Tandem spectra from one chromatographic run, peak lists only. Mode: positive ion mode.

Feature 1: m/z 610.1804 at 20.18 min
{(415.0354 | 11), (400.9835 | 16), (355.0688 | 100), (326.9643 | 3), (299.0608 | 9), (285.0089 | 15), (281.0505 | 22), (266.9983 | 15), (239.0945 | 6), (221.0838 | 32), (149.0445 | 12), (147.0652 | 8)}

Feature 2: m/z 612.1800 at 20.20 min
{(595.0416 | 4), (579.0038 | 7), (372.9862 | 6), (356.9720 | 100), (355.9947 | 41), (355.0110 | 58), (282.9858 | 4), (281.0347 | 5), (220.9476 | 5)}

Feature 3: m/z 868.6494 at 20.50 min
{(810.5839 | 100), (809.4592 | 22), (808.5726 | 28), (683.6935 | 5), (588.3644 | 3), (584.2930 | 11), (506.3775 | 6), (502.3658 | 17)}

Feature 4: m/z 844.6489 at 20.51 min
{(786.5637 | 100), (785.9299 | 20), (659.5992 | 19)}

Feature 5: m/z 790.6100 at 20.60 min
{(187.0808 | 8), (186.0773 | 42), (185.0765 | 41), (184.0729 | 100), (124.9995 | 4)}

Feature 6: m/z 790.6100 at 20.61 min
{(186.9928 | 8), (185.9856 | 39), (184.9965 | 48), (184.0107 | 100)}

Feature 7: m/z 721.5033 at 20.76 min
{(703.7943 | 22), (693.8963 | 5), (666.4025 | 19), (663.3543 | 22), (647.6056 | 6), (613.4556 | 9), (597.5544 | 42), (580.6072 | 88), (579.6666 | 16), (578.4587 | 35), (567.5261 | 5), (452.9067 | 14), (443.2597 | 17), (427.4147 | 6), (281.3387 | 28), (280.3107 | 75), (269.0771 | 13), (254.9668 | 19), (185.1297 | 18), (184.0441 | 100)}

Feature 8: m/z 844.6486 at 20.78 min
{(786.5419 | 100), (785.4899 | 36), (659.5939 | 18), (183.9279 | 8)}

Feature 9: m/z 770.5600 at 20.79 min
{(629.5392 | 40), (628.5399 | 4), (343.3110 | 12), (342.3073 | 21), (341.3033 | 15), (203.1774 | 4), (184.0726 | 100), (133.1010 | 3), (119.0845 | 4), (95.0845 | 4)}

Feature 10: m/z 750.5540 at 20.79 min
{(663.4523 | 19), (626.5176 | 9), (625.5236 | 4), (607.3898 | 79), (604.5347 | 7), (603.5422 | 4), (551.3274 | 100), (495.2658 | 62), (387.2885 | 20), (364.2628 | 7), (361.2727 | 5), (359.2581 | 5), (186.0771 | 9), (185.0766 | 19), (184.0729 | 99), (146.9815 | 33)}

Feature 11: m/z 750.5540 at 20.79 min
{(663.3375 | 100), (626.4297 | 16), (625.4481 | 18), (607.2708 | 11), (390.1867 | 4), (387.2426 | 4), (364.1669 | 10), (185.0143 | 3), (183.9439 | 12)}

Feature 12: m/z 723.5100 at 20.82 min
{(706.6242 | 4), (705.5891 | 4), (688.0499 | 4), (664.4189 | 100), (663.3781 | 56), (625.5739 | 16), (608.3795 | 7), (607.4105 | 7), (599.5340 | 7), (598.5549 | 7), (582.6945 | 3), (184.0874 | 3)}

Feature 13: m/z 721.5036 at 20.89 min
{(186.0776 | 15), (185.0764 | 25), (184.0729 | 100)}

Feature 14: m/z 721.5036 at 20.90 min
{(597.4902 | 14), (580.5565 | 4), (483.4155 | 3), (482.4072 | 3), (481.4069 | 3), (480.3291 | 5), (421.2275 | 3), (280.2197 | 7), (185.9772 | 16), (184.9403 | 37), (183.9944 | 100)}

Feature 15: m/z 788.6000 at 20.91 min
{(186.0505 | 6), (184.9877 | 20), (184.0124 | 100)}

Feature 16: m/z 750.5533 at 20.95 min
{(607.3902 | 13), (603.5344 | 9), (551.3268 | 16), (495.2623 | 9), (387.2880 | 3), (361.2731 | 4), (186.0773 | 9), (185.0765 | 22), (184.0729 | 100), (146.9813 | 8)}

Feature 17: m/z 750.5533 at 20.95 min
{(732.4886 | 6), (707.4754 | 18), (663.3389 | 100), (626.4714 | 25), (625.4918 | 7), (609.5599 | 8), (607.3336 | 10), (604.5305 | 4), (603.5348 | 9), (392.3293 | 4), (390.2138 | 33), (387.2296 | 6), (364.2469 | 13), (361.2997 | 7), (186.0198 | 3), (185.0027 | 11), (183.9951 | 39)}

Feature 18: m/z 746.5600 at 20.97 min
{(728.5422 | 5), (605.4790 | 100), (604.4988 | 16), (603.4855 | 9), (184.9851 | 8), (184.0137 | 59)}

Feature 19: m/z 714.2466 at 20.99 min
{(607.1048 | 4), (459.1001 | 4), (445.0686 | 5), (385.0799 | 6), (378.2711 | 9), (371.0633 | 11), (355.0577 | 6), (311.0805 | 13), (237.0383 | 100), (207.0411 | 6)}

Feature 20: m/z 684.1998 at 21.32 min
{(475.0034 | 6), (430.0891 | 5), (429.0885 | 26), (400.9842 | 16), (360.0285 | 7), (359.0282 | 43), (356.0703 | 8), (355.0696 | 51), (342.0180 | 15), (341.0175 | 100), (324.9865 | 3), (299.0613 | 8), (285.0095 | 13), (281.0510 | 21), (266.9988 | 14), (239.0949 | 8), (225.0427 | 20), (223.0636 | 6), (222.0847 | 4), (221.0843 | 43), (207.0323 | 14), (149.0448 | 24), (147.0656 | 14)}

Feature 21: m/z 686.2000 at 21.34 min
{(477.0012 | 12), (431.0857 | 48), (430.0883 | 22), (429.0876 | 25), (402.9810 | 19), (400.9841 | 9), (361.0251 | 45), (360.0284 | 26), (359.0274 | 44), (357.0667 | 58), (356.0695 | 31), (355.0688 | 58), (343.0149 | 99), (342.0175 | 60), (341.0169 | 100), (285.0091 | 12), (283.0478 | 14), (281.0503 | 24), (266.9978 | 13), (239.0946 | 14), (227.0385 | 9), (225.0425 | 30), (223.0792 | 21), (222.0845 | 17), (221.0838 | 64), (207.0318 | 21), (149.0444 | 38), (147.0652 | 24)}

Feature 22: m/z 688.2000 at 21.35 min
{(433.0835 | 25), (432.0869 | 19), (431.0857 | 34), (402.9816 | 12), (363.0228 | 17), (362.0256 | 20), (361.0255 | 49), (360.0281 | 14), (359.0613 | 23), (358.0673 | 24), (357.0670 | 56), (356.0695 | 22), (355.0689 | 17), (345.0123 | 39), (344.0152 | 44), (343.0149 | 100), (342.0174 | 38), (341.0170 | 33), (283.0480 | 17), (227.0392 | 15), (225.0427 | 16), (223.0801 | 31), (222.0846 | 19), (221.0839 | 37), (207.0323 | 13), (151.0413 | 12), (149.0446 | 29), (147.0654 | 17)}

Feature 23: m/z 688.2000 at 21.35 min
{(433.0562 | 76), (432.0798 | 55), (431.0745 | 100), (430.1013 | 24), (429.0866 | 15), (359.0569 | 10), (358.0954 | 9), (357.0918 | 18), (356.1141 | 7), (355.0463 | 6), (345.0070 | 8), (344.0155 | 7), (343.0455 | 17), (342.0612 | 6), (341.0748 | 5), (223.1867 | 3)}

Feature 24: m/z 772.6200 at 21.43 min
{(631.4560 | 44), (630.5164 | 12), (629.4583 | 4), (184.9529 | 6), (183.9851 | 100)}

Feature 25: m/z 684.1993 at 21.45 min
{(475.0032 | 6), (429.0879 | 36), (418.9948 | 3), (415.0354 | 3), (400.9836 | 15), (359.0276 | 42), (355.0690 | 60), (341.0171 | 100), (299.0609 | 8), (295.1028 | 3), (285.0091 | 10), (281.0505 | 19), (266.9984 | 11), (239.0946 | 8), (225.0424 | 17), (223.0632 | 5), (221.0839 | 42), (207.0320 | 12), (149.0445 | 20), (147.0653 | 12)}

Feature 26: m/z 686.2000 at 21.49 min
{(477.0001 | 9), (431.0862 | 43), (430.0873 | 14), (429.0873 | 17), (402.9810 | 17), (400.9835 | 10), (361.0259 | 41), (360.0275 | 19), (359.0278 | 37), (357.0672 | 57), (356.0694 | 25), (355.0690 | 54), (343.0147 | 100), (342.0177 | 47), (341.0171 | 88), (285.0090 | 14), (283.0486 | 12), (282.0511 | 8), (281.0505 | 21), (266.9987 | 11), (239.0942 | 11), (225.0426 | 26), (223.0794 | 18), (222.0844 | 14), (221.0839 | 57), (207.0318 | 18), (149.0445 | 34), (147.0652 | 22)}

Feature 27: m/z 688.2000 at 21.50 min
{(433.0827 | 20), (432.0870 | 15), (431.0859 | 34), (404.9799 | 11), (363.0241 | 19), (362.0243 | 15), (361.0251 | 43), (360.0285 | 14), (359.0600 | 23), (359.0376 | 21), (358.0669 | 26), (357.0672 | 48), (356.0695 | 17), (355.0698 | 18), (345.0125 | 46), (344.0150 | 37), (343.0146 | 100), (342.0172 | 31), (341.0164 | 35), (283.0477 | 16), (227.0391 | 15), (225.0436 | 19), (223.0804 | 33), (222.0844 | 19), (221.0836 | 35), (151.0410 | 12), (149.0446 | 27), (147.0652 | 19)}

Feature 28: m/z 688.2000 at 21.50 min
{(448.1566 | 3), (433.0710 | 85), (432.1039 | 60), (431.0848 | 100), (430.0978 | 26), (429.0530 | 14), (359.1067 | 11), (358.0660 | 8), (357.0532 | 19), (356.1121 | 10), (355.1421 | 6), (345.0138 | 8), (344.0055 | 8), (343.0838 | 14), (342.0745 | 5), (341.0853 | 6)}

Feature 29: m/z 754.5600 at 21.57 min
{(736.4899 | 26), (735.5136 | 4), (613.4453 | 3), (394.2087 | 54), (393.2129 | 100), (392.2286 | 70), (363.1998 | 15), (362.2136 | 30), (361.2113 | 16)}

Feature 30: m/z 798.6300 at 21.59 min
{(185.0061 | 11), (183.9973 | 100)}

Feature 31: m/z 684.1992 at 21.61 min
{(475.0021 | 6), (429.0876 | 35), (418.9933 | 3), (415.0360 | 3), (400.9833 | 16), (359.0274 | 44), (355.0688 | 59), (341.0168 | 100), (299.0612 | 8), (295.1023 | 3), (285.0089 | 9), (281.0502 | 19), (266.9980 | 12), (239.0944 | 9), (225.0422 | 18), (223.0632 | 7), (221.0838 | 42), (207.0317 | 12), (149.0444 | 20), (147.0651 | 14)}

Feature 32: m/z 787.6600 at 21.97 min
{(769.5246 | 15), (186.0977 | 7), (185.0597 | 24), (184.0079 | 100)}

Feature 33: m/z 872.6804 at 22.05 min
{(842.4727 | 4), (814.6212 | 100), (813.6124 | 28), (812.6026 | 3), (689.5532 | 3), (687.6498 | 6)}

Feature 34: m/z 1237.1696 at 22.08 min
{(1220.8875 | 36), (1205.0591 | 16), (1204.1409 | 6), (1202.9347 | 44), (1189.0001 | 100), (1188.3068 | 22), (1131.6743 | 6), (1130.9691 | 71), (1130.0278 | 11), (1129.0519 | 9), (1114.9005 | 44), (1100.9288 | 52), (1099.7587 | 4), (1026.9946 | 7), (832.2525 | 6)}

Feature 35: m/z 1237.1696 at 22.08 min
{(1220.0433 | 33), (1219.1072 | 13), (1204.0365 | 22), (1203.2924 | 6), (1201.9545 | 55), (1188.0284 | 100), (1187.3894 | 20), (1130.1499 | 56), (1129.3215 | 19), (1114.1268 | 42), (1113.4296 | 14), (1099.8679 | 51), (1026.0135 | 13), (1011.7902 | 6), (966.1972 | 3), (937.8498 | 3), (877.9350 | 4), (831.1089 | 6)}

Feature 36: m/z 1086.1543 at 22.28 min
{(1069.9293 | 66), (1053.9778 | 100), (966.0128 | 16)}

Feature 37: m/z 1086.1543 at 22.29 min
{(1068.8695 | 73), (1053.6172 | 4), (1052.9194 | 100), (964.9406 | 21)}

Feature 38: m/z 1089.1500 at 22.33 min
{(1074.8041 | 3), (1073.9471 | 3), (1072.6814 | 4), (1071.9402 | 77), (1071.2173 | 12), (1056.6592 | 4), (1055.8325 | 100), (967.9860 | 26), (967.0575 | 6), (894.0125 | 4)}

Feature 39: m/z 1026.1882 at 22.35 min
{(849.8605 | 4), (816.9927 | 8), (742.9724 | 26), (728.9202 | 100), (668.9529 | 15), (654.9019 | 29), (608.9902 | 13), (594.9368 | 46), (534.9691 | 34), (475.0011 | 8), (460.9504 | 29), (418.9932 | 4), (400.9833 | 23), (359.0285 | 6), (355.0667 | 4), (344.9745 | 6), (341.0166 | 17), (326.9637 | 7), (299.0609 | 9), (285.0094 | 5), (281.0497 | 21), (266.9998 | 4), (239.0950 | 11), (225.0421 | 12), (221.0839 | 47), (207.0311 | 8), (149.0444 | 55), (147.0653 | 34)}

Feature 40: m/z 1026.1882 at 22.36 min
{(1009.0622 | 12), (992.9904 | 100), (904.9851 | 32), (831.0357 | 3), (816.9470 | 3)}

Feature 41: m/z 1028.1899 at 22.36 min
{(744.9684 | 25), (730.9189 | 100), (729.9211 | 28), (728.9182 | 24), (670.9534 | 14), (656.9022 | 25), (654.9029 | 9), (596.9318 | 41), (595.9398 | 20), (594.9317 | 21), (536.9667 | 26), (534.9689 | 14), (462.9499 | 21), (461.9483 | 12), (460.9504 | 19), (442.8075 | 8), (402.9853 | 12), (401.9873 | 14), (400.9834 | 23), (341.0185 | 14), (299.0595 | 8), (281.0498 | 18), (225.0451 | 11), (222.0821 | 11), (221.0835 | 61), (207.0321 | 12), (149.0444 | 58), (147.0653 | 45)}

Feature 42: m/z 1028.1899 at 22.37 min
{(1011.0734 | 11), (1010.3730 | 4), (994.9594 | 100), (993.7003 | 4), (906.9939 | 25), (906.1414 | 5)}

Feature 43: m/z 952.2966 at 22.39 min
{(903.2178 | 100), (902.5966 | 24), (681.1392 | 8), (607.1325 | 4), (311.0942 | 4), (237.0687 | 23)}

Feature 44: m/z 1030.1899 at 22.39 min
{(1013.0186 | 19), (997.6069 | 4), (996.9565 | 100), (996.1282 | 18), (908.9154 | 28), (908.0517 | 6), (906.9579 | 4), (835.0060 | 3)}

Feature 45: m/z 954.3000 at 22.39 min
{(311.0966 | 5), (239.0750 | 19), (238.0794 | 24), (237.0788 | 100), (223.0636 | 3), (207.0681 | 4), (163.0602 | 4)}

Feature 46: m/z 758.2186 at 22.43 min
{(503.1073 | 4), (475.0031 | 7), (429.0883 | 15), (416.0377 | 4), (415.0363 | 50), (400.9842 | 5), (359.0281 | 31), (355.0695 | 40), (344.9760 | 9), (342.0179 | 5), (341.0175 | 71), (326.9654 | 13), (299.0612 | 42), (295.1029 | 3), (285.0094 | 8), (282.0511 | 4), (281.0509 | 100), (266.9988 | 8), (239.0949 | 8), (225.0427 | 17), (223.0636 | 3), (221.0842 | 45), (207.0322 | 13), (184.0731 | 9), (167.0553 | 3), (149.0447 | 43), (147.0655 | 26)}

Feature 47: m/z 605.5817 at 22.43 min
{(605.5731 | 4), (603.2263 | 3), (598.1696 | 4), (570.5453 | 44), (486.1814 | 3), (467.5363 | 3), (416.2610 | 3), (355.0249 | 4), (346.3326 | 99), (335.0071 | 3), (330.8739 | 3), (299.2571 | 100), (272.2945 | 7), (266.9916 | 3), (254.2791 | 4), (162.8111 | 3), (145.9147 | 3), (136.1228 | 3), (135.1149 | 3), (112.8772 | 3), (98.9841 | 3), (95.0848 | 5)}

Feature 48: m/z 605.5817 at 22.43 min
{(588.4285 | 100), (587.5203 | 7), (570.4615 | 85), (569.5679 | 6), (346.2657 | 79), (345.3024 | 3), (300.1869 | 5), (299.1736 | 89)}

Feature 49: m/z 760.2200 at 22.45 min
{(431.0851 | 14), (417.0340 | 40), (416.0372 | 20), (415.0356 | 33), (361.0255 | 24), (360.0276 | 12), (359.0281 | 25), (357.0670 | 27), (356.0701 | 15), (355.0692 | 30), (343.0150 | 46), (342.0177 | 32), (341.0172 | 61), (301.0584 | 19), (300.0615 | 18), (299.0609 | 43), (283.0478 | 47), (282.0511 | 37), (281.0506 | 100), (239.0948 | 11), (225.0427 | 24), (223.0798 | 16), (222.0845 | 13), (221.0840 | 52), (207.0320 | 16), (184.0730 | 13), (149.0446 | 62), (147.0653 | 37)}

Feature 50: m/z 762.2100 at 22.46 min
{(638.5831 | 30), (419.0316 | 32), (418.0337 | 30), (417.0332 | 53), (361.0261 | 32), (357.0666 | 46), (355.0694 | 21), (345.0117 | 22), (344.0150 | 31), (343.0147 | 87), (342.0176 | 39), (341.0169 | 41), (301.0582 | 43), (300.0616 | 29), (299.0606 | 34), (285.0443 | 20), (284.0480 | 27), (283.0477 | 100), (282.0514 | 61), (281.0504 | 88), (225.0430 | 24), (223.0801 | 36), (222.0839 | 26), (221.0839 | 59), (184.0729 | 80), (151.0410 | 28), (149.0445 | 79), (147.0652 | 47)}

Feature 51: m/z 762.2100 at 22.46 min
{(744.9471 | 9), (638.4606 | 26), (506.9901 | 81), (506.0151 | 49), (504.9860 | 82), (504.0116 | 20), (502.9737 | 14), (432.9630 | 32), (431.9939 | 29), (430.9808 | 51), (430.0389 | 20), (428.9811 | 15), (416.9836 | 12), (359.0629 | 8), (357.0211 | 17), (355.9208 | 7), (355.0959 | 7), (343.9817 | 8), (342.9561 | 19), (341.9314 | 9), (340.9513 | 9), (300.9489 | 13), (284.9655 | 23), (283.9479 | 30), (282.9444 | 100), (281.9466 | 54), (280.9524 | 70), (183.9698 | 15)}

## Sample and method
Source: Homo sapiens
Mass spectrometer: LTQ Velos ETD
Method: LC-MS/MS lipidomics positive mode
Material: blood plasma
Clinical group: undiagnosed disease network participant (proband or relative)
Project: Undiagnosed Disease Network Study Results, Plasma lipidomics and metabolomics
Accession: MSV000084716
